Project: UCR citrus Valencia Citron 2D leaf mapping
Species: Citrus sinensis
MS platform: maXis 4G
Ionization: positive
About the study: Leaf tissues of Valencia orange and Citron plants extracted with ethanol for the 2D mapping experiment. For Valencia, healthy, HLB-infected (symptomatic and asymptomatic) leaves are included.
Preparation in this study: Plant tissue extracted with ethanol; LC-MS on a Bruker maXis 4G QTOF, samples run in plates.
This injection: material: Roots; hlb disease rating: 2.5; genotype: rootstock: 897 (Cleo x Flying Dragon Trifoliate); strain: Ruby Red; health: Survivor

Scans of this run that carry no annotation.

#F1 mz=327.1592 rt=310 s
{"peaks": [[161.0224, 6], [181.0623, 7], [185.0904, 6], [199.1489, 9], [203.0704, 5], [215.0335, 6], [215.0709, 7], [231.0678, 5], [239.0684, 11], [239.1240, 6], [241.1537, 6], [244.1743, 6], [251.0812, 6], [255.0248, 5], [257.0841, 7], [259.0953, 9], [260.1183, 5], [263.9048, 5], [269.2963, 7], [271.0978, 12], [276.9366, 5], [285.1249, 5], [286.9311, 7], [290.0274, 6], [291.1394, 10], [297.1115, 13], [314.1045, 6], [327.1609, 100]]}

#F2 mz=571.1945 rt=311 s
{"peaks": [[135.1205, 5], [193.1178, 4], [224.1346, 6], [227.0395, 4], [243.1164, 5], [291.8808, 5], [299.0851, 5], [322.0705, 6], [323.0119, 4], [331.0968, 6], [339.1329, 8], [376.0950, 5], [390.3502, 5], [410.4222, 5], [412.0788, 5], [436.0514, 6], [439.3122, 6], [443.4194, 5], [452.1023, 5], [541.4048, 6], [543.2725, 5], [552.1467, 6], [553.1874, 5], [553.3540, 5], [566.1874, 5], [568.2273, 11], [569.2299, 5], [571.1946, 100]]}

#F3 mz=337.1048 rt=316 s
{"peaks": [[123.1189, 6], [140.9563, 4], [151.0390, 4], [155.0849, 4], [158.0811, 4], [173.0166, 4], [176.0187, 9], [209.0715, 5], [213.0527, 5], [241.0676, 4], [244.2730, 3], [255.0753, 4], [257.0296, 4], [264.1476, 6], [267.1231, 6], [273.9314, 3], [290.8904, 4], [294.9246, 8], [296.8890, 4], [307.1280, 5], [310.1054, 4], [313.0384, 7], [314.9062, 3], [316.0835, 3], [333.0845, 4], [333.8400, 3], [335.1215, 28], [337.1038, 100]]}

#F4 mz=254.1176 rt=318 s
{"peaks": [[83.0858, 5], [98.9740, 4], [105.0338, 100], [106.0354, 19], [119.0843, 5], [139.9858, 4], [140.0061, 4], [145.0995, 6], [153.0894, 6], [155.0209, 7], [157.0579, 5], [171.0693, 6], [188.9751, 4], [189.0054, 4], [206.0645, 5], [211.1117, 3], [213.9166, 5], [221.1131, 5], [222.0631, 5], [235.1098, 4], [254.1180, 93]]}

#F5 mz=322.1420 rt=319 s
{"peaks": [[90.9552, 7], [105.0335, 5], [121.1034, 5], [129.0619, 8], [143.8883, 5], [160.0760, 4], [173.0613, 5], [187.1053, 6], [190.0862, 5], [211.1188, 6], [215.0318, 6], [220.0767, 8], [221.0937, 6], [223.1073, 5], [235.1668, 6], [252.0280, 5], [259.0534, 5], [261.1084, 8], [268.0823, 6], [284.1114, 7], [288.0635, 11], [291.0988, 7], [296.0657, 5], [298.0512, 9], [299.0921, 5], [306.1422, 6], [308.9862, 5], [322.1386, 100]]}

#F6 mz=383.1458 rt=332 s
{"peaks": [[161.0348, 1], [170.0429, 1], [175.0379, 4], [185.0612, 1], [187.0401, 2], [211.0738, 3], [213.0531, 2], [229.0861, 6], [248.0549, 1], [249.0494, 1], [257.0659, 10], [266.0711, 24], [267.0324, 1], [267.0731, 2], [275.0748, 8], [281.0783, 2], [285.0431, 1], [303.0553, 6], [304.0591, 1], [321.0648, 2], [362.0988, 7], [371.0333, 1], [371.1061, 36], [372.1087, 2], [380.1108, 10], [381.1216, 1], [383.1459, 100]]}

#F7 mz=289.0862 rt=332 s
{"peaks": [[142.0494, 2], [152.0320, 4], [152.0645, 2], [161.0348, 6], [175.0380, 7], [183.0793, 3], [187.0402, 3], [211.0755, 8], [213.0549, 7], [221.0514, 2], [229.0854, 37], [230.0891, 7], [248.0620, 6], [251.0645, 15], [257.0668, 21], [266.0701, 100], [266.2882, 3], [267.0720, 7], [269.0765, 8], [273.0581, 3], [274.0665, 3], [275.0751, 100], [276.0760, 6], [278.0811, 6], [284.0728, 3], [285.0455, 4], [287.0853, 5], [289.0871, 6]]}

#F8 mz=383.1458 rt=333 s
{"peaks": [[120.0409, 2], [131.0459, 2], [175.0380, 5], [183.0791, 2], [187.0452, 3], [201.0570, 2], [211.0755, 6], [213.0528, 5], [220.1027, 2], [229.0862, 9], [248.0594, 3], [257.0647, 17], [259.0643, 3], [266.0687, 47], [267.0729, 3], [275.0186, 2], [275.0778, 14], [281.0663, 2], [285.0424, 5], [303.0534, 17], [362.1019, 11], [371.0598, 4], [371.1048, 74], [371.3459, 2], [372.1104, 7], [380.1084, 19], [381.1168, 4], [383.1452, 100]]}

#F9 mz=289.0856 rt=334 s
{"peaks": [[155.0814, 4], [161.0399, 3], [165.0733, 3], [170.0387, 6], [175.0396, 8], [187.0396, 6], [211.0725, 13], [213.0544, 5], [229.0853, 35], [230.0877, 8], [248.0569, 8], [251.0655, 16], [257.0662, 20], [258.0680, 7], [266.0702, 100], [266.3008, 5], [267.0363, 3], [267.0705, 9], [267.2857, 3], [269.0775, 4], [273.0621, 5], [275.0764, 90], [276.0765, 10], [277.0666, 6], [278.0771, 4], [284.0799, 4], [285.0425, 9], [287.0868, 7]]}

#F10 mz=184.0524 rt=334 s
{"peaks": [[113.9663, 14], [136.9478, 5], [139.0555, 5], [141.0744, 9], [142.0323, 6], [152.0299, 35], [155.0636, 6], [156.0894, 5], [156.9579, 6], [160.9978, 12], [161.0345, 90], [163.1177, 6], [165.0734, 11], [166.0292, 6], [170.0400, 100], [171.0467, 14], [171.0853, 5], [173.0473, 14], [175.2260, 7], [179.0469, 100], [180.9687, 6], [182.0527, 18]]}

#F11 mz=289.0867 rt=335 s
{"peaks": [[152.0355, 3], [161.0337, 5], [168.0559, 3], [170.0463, 3], [175.0392, 6], [183.0811, 3], [185.0601, 4], [187.0368, 5], [211.0752, 7], [213.0558, 3], [229.0835, 30], [230.0853, 7], [231.0688, 3], [248.0592, 3], [251.0666, 17], [257.0633, 40], [258.0681, 4], [266.0699, 78], [266.2826, 4], [266.3039, 4], [267.0774, 3], [269.0761, 5], [273.0599, 5], [275.0760, 100], [276.0769, 5], [278.0759, 5], [285.0435, 10], [287.0799, 5]]}

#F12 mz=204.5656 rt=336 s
{"peaks": [[81.0674, 28], [87.0415, 25], [95.0858, 23], [107.0855, 18], [108.9537, 17], [119.0842, 19], [133.1040, 18], [136.8723, 16], [138.9932, 19], [146.9547, 13], [152.0299, 21], [157.0681, 14], [161.0393, 44], [164.0038, 23], [168.0791, 19], [169.0198, 48], [169.0486, 19], [170.0421, 44], [172.0141, 25], [178.0617, 18], [179.0470, 62], [182.0414, 25], [183.0346, 46], [191.0508, 25], [192.0363, 100], [193.0578, 93], [196.1053, 21], [200.0709, 23]]}

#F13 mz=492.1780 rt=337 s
{"peaks": [[251.0675, 11], [252.0718, 2], [264.0993, 100], [265.1006, 11], [269.0797, 3], [282.1092, 13], [283.1095, 4], [305.1299, 2], [489.2246, 8], [490.2232, 2]]}

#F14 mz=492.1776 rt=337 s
{"peaks": [[229.0864, 3], [251.0675, 12], [264.0983, 100], [265.1016, 16], [269.0759, 5], [282.1093, 25], [283.1169, 3], [305.1246, 4], [373.1742, 3], [401.2414, 7], [402.2492, 4], [445.2307, 13], [489.2223, 61], [490.2275, 35]]}

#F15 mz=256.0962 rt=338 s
{"peaks": [[105.0352, 4], [128.9487, 3], [144.1726, 3], [149.0648, 2], [157.0616, 2], [160.0418, 3], [161.0534, 3], [167.0627, 3], [173.0508, 2], [181.0861, 3], [184.0726, 2], [187.1113, 3], [189.0503, 4], [202.0865, 3], [212.0620, 9], [213.0796, 18], [214.9156, 3], [223.1335, 3], [229.0340, 4], [234.0663, 3], [234.9427, 4], [241.0692, 10], [241.0978, 6], [243.0662, 4], [244.0669, 8], [254.0500, 3], [254.1156, 3], [256.0975, 100]]}

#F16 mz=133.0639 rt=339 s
{"peaks": [[105.0653, 12], [115.0549, 4], [118.9955, 1], [121.0322, 2], [122.0165, 2], [133.0630, 100]]}

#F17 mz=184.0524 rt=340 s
{"peaks": [[105.0322, 74], [108.9616, 9], [115.0532, 10], [124.0374, 10], [129.0722, 15], [141.9595, 11], [142.9803, 7], [143.9969, 10], [146.9861, 13], [147.0368, 9], [152.0314, 38], [153.0270, 8], [154.0744, 6], [155.0891, 23], [159.9525, 7], [160.9698, 10], [161.0366, 61], [167.0492, 10], [169.9044, 12], [170.0087, 8], [170.0445, 100], [172.0342, 9], [173.0435, 12], [175.0331, 8], [175.0525, 10], [179.0477, 34], [181.9887, 16], [184.0531, 36]]}

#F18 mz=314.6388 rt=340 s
{"peaks": [[149.0592, 19], [191.0648, 7], [201.0545, 7], [206.0758, 24], [209.1130, 9], [215.0811, 19], [218.1165, 13], [219.0883, 25], [227.1215, 12], [228.0898, 7], [229.0855, 6], [230.1068, 7], [231.1042, 10], [232.0947, 6], [239.1014, 8], [240.1099, 100], [241.1089, 12], [248.1108, 7], [249.1139, 65], [252.0978, 6], [257.0801, 30], [262.1036, 15], [271.1063, 26], [275.0734, 8], [283.0840, 6], [285.0928, 6], [294.0951, 11], [305.0674, 7]]}

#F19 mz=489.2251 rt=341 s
{"peaks": [[131.0854, 3], [189.1655, 3], [193.1012, 3], [201.0555, 3], [205.1058, 3], [220.1146, 3], [229.0963, 4], [251.0658, 8], [259.0987, 9], [259.1631, 3], [261.1819, 23], [262.1850, 4], [264.0952, 3], [269.1023, 4], [272.0626, 5], [273.0620, 4], [283.7892, 4], [296.3062, 3], [297.0981, 4], [373.1772, 3], [378.1070, 7], [401.2443, 8], [429.2548, 3], [445.2383, 12], [446.2336, 6], [446.8569, 5], [487.3377, 4], [489.2258, 100]]}

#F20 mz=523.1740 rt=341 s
{"peaks": [[171.1133, 1], [176.0434, 1], [213.0581, 1], [229.0884, 2], [230.0963, 1], [238.1116, 1], [273.0713, 1], [275.0734, 1], [281.0889, 1], [290.2855, 1], [303.1003, 3], [321.0279, 1], [339.9483, 1], [364.9702, 1], [395.2713, 1], [427.1295, 1], [459.1282, 1], [475.1175, 1], [476.1431, 1], [485.1960, 1], [485.7838, 1], [487.9865, 1], [489.1290, 3], [505.1619, 13], [506.1596, 5], [520.1721, 1], [521.1354, 1], [523.1716, 100]]}

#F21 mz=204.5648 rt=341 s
{"peaks": [[95.0836, 33], [106.0718, 21], [107.0790, 20], [109.1024, 20], [117.1414, 20], [119.0862, 31], [121.1026, 20], [123.1186, 40], [128.0647, 20], [133.1014, 27], [147.1140, 100], [148.1180, 31], [151.0131, 41], [152.0274, 22], [154.0347, 26], [160.0138, 20], [161.0354, 52], [161.1310, 59], [169.0093, 23], [172.0241, 84], [173.0486, 21], [175.1521, 27], [179.0428, 24], [182.0457, 19], [183.0803, 27], [192.0384, 20], [195.0591, 22], [196.1179, 34]]}

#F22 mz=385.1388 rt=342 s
{"peaks": [[120.0457, 9], [133.0637, 4], [136.0384, 100], [145.0628, 7], [154.0487, 4], [161.0346, 8], [187.0747, 7], [201.0638, 4], [202.0853, 5], [211.0757, 14], [220.0943, 64], [221.0958, 11], [221.1245, 4], [231.0896, 5], [257.0652, 10], [258.0701, 6], [266.0678, 22], [267.0624, 5], [275.0710, 14], [286.0457, 5], [303.0501, 28], [304.0545, 8], [371.1051, 38], [372.1006, 11], [375.1123, 7], [376.1631, 9], [380.1058, 19], [381.1196, 6]]}

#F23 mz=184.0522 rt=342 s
{"peaks": [[84.9595, 7], [105.0321, 19], [113.9627, 9], [128.0581, 10], [131.9738, 9], [132.9579, 9], [142.0484, 13], [143.0185, 12], [144.0017, 11], [152.0318, 32], [155.0800, 9], [156.0916, 12], [157.0639, 9], [158.0692, 9], [159.9489, 7], [159.9764, 10], [161.0357, 74], [161.1754, 13], [161.1922, 11], [169.0343, 10], [169.0445, 10], [170.0409, 100], [172.9644, 7], [173.0479, 24], [175.0300, 9], [179.0464, 58], [182.0508, 18], [184.0502, 17]]}

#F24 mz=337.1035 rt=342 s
{"peaks": [[120.0805, 3], [131.0852, 3], [139.0735, 3], [165.0177, 3], [185.1103, 3], [186.0266, 3], [209.0801, 3], [214.0862, 3], [229.0873, 3], [232.0846, 4], [250.0433, 3], [263.1961, 4], [266.0775, 3], [267.1231, 4], [269.0786, 5], [273.2002, 4], [289.1171, 3], [290.1203, 3], [291.0624, 3], [293.0729, 6], [294.0989, 4], [310.0843, 4], [315.1552, 5], [317.0751, 4], [333.0834, 4], [335.0775, 7], [335.1687, 3], [337.1043, 100]]}

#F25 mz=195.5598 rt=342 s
{"peaks": [[116.8712, 6], [133.0401, 3], [135.0429, 6], [138.0236, 3], [141.0393, 5], [152.0297, 31], [152.0650, 4], [153.0011, 6], [155.0899, 7], [161.0359, 100], [161.1832, 4], [162.0418, 4], [170.0396, 78], [170.1962, 5], [172.0351, 6], [172.0921, 4], [173.0446, 11], [174.9717, 15], [176.0790, 4], [179.0454, 58], [179.9724, 4], [181.7766, 4], [182.0486, 26], [184.0471, 7], [191.0565, 5], [193.0567, 52], [193.2281, 3], [194.0538, 8]]}

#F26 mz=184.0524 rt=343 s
{"peaks": [[105.0294, 7], [112.0641, 6], [113.9613, 10], [128.0631, 5], [133.0390, 5], [137.0558, 7], [141.0359, 7], [142.0480, 7], [147.0308, 7], [152.0296, 26], [154.0276, 8], [154.0768, 7], [155.0843, 21], [156.1468, 11], [157.0672, 11], [157.0892, 7], [159.9681, 7], [161.0353, 82], [162.9734, 7], [163.0110, 7], [164.0410, 5], [169.9812, 7], [170.0410, 100], [177.9747, 6], [179.0215, 5], [179.0457, 31], [182.0513, 13], [184.0527, 12]]}

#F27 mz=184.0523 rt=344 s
{"peaks": [[84.9537, 7], [105.0307, 7], [115.0546, 11], [120.0878, 6], [128.0588, 7], [129.0148, 8], [129.0696, 5], [143.0264, 7], [147.0376, 6], [152.0330, 20], [153.0316, 6], [154.0349, 9], [155.0842, 6], [156.0414, 7], [157.0662, 7], [159.9672, 11], [160.1521, 12], [160.9937, 10], [161.0358, 44], [161.1775, 12], [169.0308, 8], [170.0407, 100], [170.0735, 6], [171.0378, 6], [171.0789, 7], [173.0142, 8], [179.0457, 79], [182.0512, 29]]}

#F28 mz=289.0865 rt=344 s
{"peaks": [[115.0508, 5], [155.0524, 9], [159.0479, 10], [161.0378, 10], [170.0340, 6], [175.0380, 17], [184.0377, 7], [213.0546, 14], [216.0600, 8], [229.0847, 39], [230.0801, 7], [231.0308, 6], [233.0478, 5], [245.0736, 6], [249.0574, 6], [251.0699, 11], [254.7139, 8], [257.0647, 54], [266.0710, 100], [267.0332, 12], [268.0686, 6], [269.0766, 12], [273.0503, 8], [274.0512, 8], [275.0736, 75], [276.0791, 16], [284.0786, 5], [285.0483, 6]]}

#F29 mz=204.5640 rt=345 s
{"peaks": [[97.9873, 37], [108.0821, 63], [109.1014, 32], [113.0571, 49], [114.9721, 46], [119.0841, 36], [124.9603, 32], [131.0029, 31], [147.1134, 34], [148.1198, 31], [156.0393, 47], [161.0338, 95], [164.0581, 29], [170.0253, 41], [172.0228, 32], [182.9949, 32], [183.0781, 34], [187.0689, 39], [189.0674, 100], [191.0523, 51], [192.0344, 39], [192.0859, 59], [193.0621, 46], [193.0847, 36], [195.0502, 80], [199.0723, 51], [201.1241, 32], [202.0656, 34]]}

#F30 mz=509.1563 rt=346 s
{"peaks": [[251.0658, 26], [252.0684, 5], [259.0959, 4], [269.0797, 9], [281.0773, 100], [282.0819, 16], [299.0884, 28], [300.0903, 4], [303.0530, 3], [322.1051, 4], [401.1165, 6], [410.1188, 3], [506.1502, 2]]}
